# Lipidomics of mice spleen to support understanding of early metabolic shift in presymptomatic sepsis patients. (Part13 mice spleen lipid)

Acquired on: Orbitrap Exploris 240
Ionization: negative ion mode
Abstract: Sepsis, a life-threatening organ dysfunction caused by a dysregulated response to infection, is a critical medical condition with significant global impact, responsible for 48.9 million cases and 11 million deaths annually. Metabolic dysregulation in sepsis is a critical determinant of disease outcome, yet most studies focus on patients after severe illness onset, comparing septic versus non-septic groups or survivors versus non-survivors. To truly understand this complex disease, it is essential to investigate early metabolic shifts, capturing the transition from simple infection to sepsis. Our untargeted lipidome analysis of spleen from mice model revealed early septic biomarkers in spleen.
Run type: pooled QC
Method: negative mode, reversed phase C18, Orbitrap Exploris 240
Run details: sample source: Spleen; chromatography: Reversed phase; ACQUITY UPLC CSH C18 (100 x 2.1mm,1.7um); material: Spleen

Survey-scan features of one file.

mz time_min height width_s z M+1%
878.032 5.57 8.9e6 7 1 68
870.001 5.57 6.7e6 7 1 62
779.115 5.57 6.1e6 6 1 72
868.003 5.57 5.6e6 7 1 74
857.132 5.57 5.1e6 6 1 75
806.136 5.57 4.1e6 6 1 69
857.518 5.57 3.2e6 5 1 54
888.061 5.57 3.2e6 6 1 70
789.144 5.57 2.8e6 5 1 77
1009.126 5.70 4.0e6 7 1 85
1028.049 5.70 3.4e6 5 1 83
883.534 5.73 2.7e6 7 1 58
743.139 5.77 7.9e6 5 1 69
829.115 5.77 3.9e6 6 1 73
789.144 5.77 3.5e6 5 1 78
863.163 5.78 4.2e6 5 1 77
1028.049 5.84 4.5e6 7 1 87
893.156 5.86 2.8e7 7 1 86
803.105 5.86 1.1e7 7 1 75
1009.126 5.86 6.5e6 7 1 85
1020.018 5.86 3.8e6 7 1 70
1007.148 5.86 3.7e6 9 1 84
929.132 5.87 3.4e6 7 1 78
1018.020 5.87 2.9e6 7 1 85
956.151 5.87 2.7e6 7 1 79
769.149 5.90 4.2e6 6 1 63
939.161 5.97 2.7e6 7 1 81
789.144 5.99 5.1e7 6 1 71
743.139 5.99 4.9e7 6 1 67
779.116 5.99 1.3e7 6 1 70
857.132 5.99 1.0e7 7 1 67
870.001 5.99 8.5e6 7 - -
868.003 5.99 7.3e6 7 1 73
806.136 5.99 4.9e6 7 1 70
1487.286 5.99 3.1e6 5 1 137
859.104 6.01 1.1e7 7 1 79
878.032 6.02 6.2e6 7 1 69
871.002 6.02 5.2e6 7 1 81
845.146 6.08 4.1e6 3 1 71
797.165 6.09 5.6e6 5 1 64
